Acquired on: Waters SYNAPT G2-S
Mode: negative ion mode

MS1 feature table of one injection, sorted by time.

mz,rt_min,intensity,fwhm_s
341.146,1.11,1.2e3,25
230.067,1.11,7.8e2,29
231.992,1.20,2.3e3,29
491.105,1.20,2.1e3,29
363.089,1.20,1.2e3,29
335.043,1.20,7.0e2,25
278.071,1.25,2.4e3,20
387.095,1.25,2.4e3,17
305.055,1.25,6.8e2,20
244.998,1.34,2.2e3,41
266.034,1.34,2.1e3,24
145.051,1.34,1.5e3,29
105.019,1.34,6.8e2,20
184.062,1.39,2.4e3,34
172.062,1.39,2.0e3,37
277.084,1.39,1.4e3,29
241.980,1.39,1.4e3,20
297.083,1.39,1.2e3,13
353.109,1.39,1.1e3,29
232.083,1.48,1.6e3,34
134.895,1.48,1.1e3,29
283.042,1.48,1.1e3,20
226.037,1.48,6.7e2,37
152.002,1.53,2.5e3,15
338.089,1.53,2.2e3,20
217.976,1.53,1.6e3,20
299.077,1.59,2.3e3,32
168.890,1.59,6.7e2,15
298.984,1.67,2.1e3,20
297.064,1.67,1.8e3,12
382.117,1.67,1.3e3,24
179.883,1.67,5.7e2,24
445.113,1.73,1.4e3,17
307.012,1.73,1.2e3,29
343.067,1.81,1.7e3,25
329.050,1.88,2.4e3,17
159.032,1.88,1.8e3,17
352.106,1.88,1.7e3,16
180.066,1.88,1.1e3,38
337.056,1.96,1.5e3,21
449.040,1.96,1.5e3,24
202.017,1.96,1.5e3,17
147.031,2.02,2.2e3,16
429.104,2.02,2.1e3,16
555.148,2.08,2.1e3,38
439.055,2.08,1.5e3,38
348.113,2.16,2.4e3,37
387.129,2.23,2.1e3,38
355.049,2.23,1.9e3,29
285.135,2.45,2.4e3,34
559.076,2.45,2.4e3,17
445.209,2.45,1.9e3,46
425.056,2.45,1.9e3,34
177.056,2.51,2.3e3,26
517.158,2.51,1.7e3,21
269.012,2.51,1.4e3,29
343.139,2.57,1.7e3,41
387.001,2.57,1.4e3,41
377.182,2.65,1.4e3,36
207.995,2.65,9.5e2,29
443.192,2.72,1.8e3,53
221.045,2.72,1.1e3,21
301.074,2.80,2.5e3,38
569.097,2.80,1.6e3,29
253.072,2.80,1.6e3,38
196.885,2.80,1.4e3,169
479.084,2.80,1.1e3,29
256.119,2.86,2.1e3,38
330.842,2.86,1.6e3,94
155.108,2.94,2.1e3,33
252.945,2.94,2.0e3,17
301.038,2.94,1.4e3,17
270.992,2.94,9.9e2,25
396.171,2.94,9.3e2,25
456.809,3.00,2.4e3,99
329.125,3.00,1.9e3,29
307.032,3.00,1.6e3,16
352.825,3.00,1.3e3,95
404.173,3.06,2.4e3,33
573.128,3.06,1.6e3,54
333.193,3.06,1.5e3,37
264.985,3.14,2.3e3,25
149.024,3.14,1.1e3,29
333.686,3.14,8.0e2,29
313.093,3.20,2.2e3,29
305.031,3.20,1.2e3,33
501.072,3.28,8.7e2,54
168.890,3.28,8.3e2,98
287.832,3.28,8.2e2,120
315.052,3.28,6.1e2,46
337.017,3.34,2.4e3,34
689.004,3.34,1.9e3,29
208.053,3.34,1.8e3,33
467.122,3.34,1.5e3,17
545.097,3.34,1.4e3,16
196.052,3.34,1.2e3,29
425.092,3.34,1.2e3,21
186.114,3.34,1.2e3,17
167.051,3.34,1.1e3,29
252.043,3.42,1.4e3,20
333.034,3.42,1.4e3,29
395.030,3.42,1.2e3,83
367.049,3.42,1.2e3,37
197.061,3.42,1.2e3,37
333.590,3.42,1.1e3,25
369.064,3.42,9.8e2,25
454.971,3.48,1.7e3,29
482.967,3.48,9.6e2,20
357.006,3.48,9.0e2,20
181.051,3.48,9.0e2,32
576.757,3.48,8.3e2,91
598.124,3.48,8.0e2,24
387.130,3.48,7.1e2,42
427.162,3.48,6.2e2,20
472.776,3.48,6.2e2,62
240.043,3.54,2.1e3,37
411.079,3.54,2.0e3,20
297.171,3.54,2.0e3,20
607.130,3.54,1.5e3,16
379.034,3.54,1.4e3,58
242.997,3.54,1.3e3,29
563.144,3.54,9.4e2,20
363.073,3.54,6.4e2,17
248.096,3.62,2.3e3,20
267.124,3.62,2.0e3,36
478.790,3.62,1.8e3,128
364.997,3.62,1.7e3,46
415.197,3.62,1.3e3,61
511.053,3.62,1.2e3,54
367.789,3.62,1.0e3,87
118.942,3.62,6.8e2,86
135.895,3.62,5.4e2,58
136.892,3.68,1.8e3,66
282.044,3.68,1.5e3,22
358.133,3.68,1.1e3,51
299.150,3.68,9.7e2,29
367.105,3.68,9.3e2,29
568.113,3.68,6.2e2,22
316.123,3.76,2.2e3,32
421.114,3.76,1.7e3,32
387.072,3.76,8.5e2,32
507.964,3.76,8.2e2,17
179.883,3.76,8.2e2,78
397.151,3.76,7.5e2,49
152.895,3.76,7.1e2,110
577.121,3.76,6.4e2,29
691.120,3.76,6.3e2,45
509.720,3.76,5.9e2,29
129.092,3.82,1.6e3,20
330.103,3.82,1.5e3,25
287.187,3.82,1.4e3,12
381.028,3.82,1.3e3,62
360.838,3.82,9.4e2,135
468.951,3.82,9.3e2,29
257.048,3.82,7.6e2,44
339.017,3.82,7.0e2,25
494.757,3.82,6.6e2,74
283.120,3.90,2.3e3,34
417.213,3.90,1.6e3,20
370.985,3.90,1.5e3,24
272.829,3.90,1.2e3,144
194.906,3.90,1.1e3,79
152.918,3.90,1.1e3,135
278.880,3.90,7.5e2,127
337.003,3.90,7.4e2,49
216.854,3.90,7.1e2,49
383.206,3.90,4.7e2,20
275.006,3.96,2.1e3,49
389.771,3.96,2.1e3,140
270.829,3.96,1.6e3,89
283.156,3.96,1.2e3,37
262.870,3.96,1.1e3,143
500.772,3.96,8.7e2,91
291.127,3.96,5.8e2,29
170.890,3.96,4.4e2,155
377.182,4.02,1.6e3,24
500.125,4.02,1.6e3,29
311.151,4.02,7.2e2,15
338.817,4.02,7.1e2,118
485.113,4.10,2.4e3,17
456.988,4.10,1.4e3,49
200.010,4.10,7.1e2,17
413.056,4.10,6.9e2,41
397.185,4.10,6.1e2,25
225.113,4.10,6.1e2,74
523.108,4.10,4.2e2,20
363.073,4.16,7.8e2,22
543.044,4.16,7.4e2,45
240.888,4.16,6.5e2,74
579.115,4.16,5.3e2,36
265.108,4.16,5.3e2,45
621.110,4.16,4.6e2,37
334.133,4.24,2.5e3,29
363.182,4.24,1.7e3,25
510.045,4.24,1.3e3,57
203.084,4.24,6.4e2,29
100.934,4.24,4.5e2,33
481.101,4.30,1.7e3,25
374.808,4.30,1.3e3,110
276.848,4.30,1.1e3,152
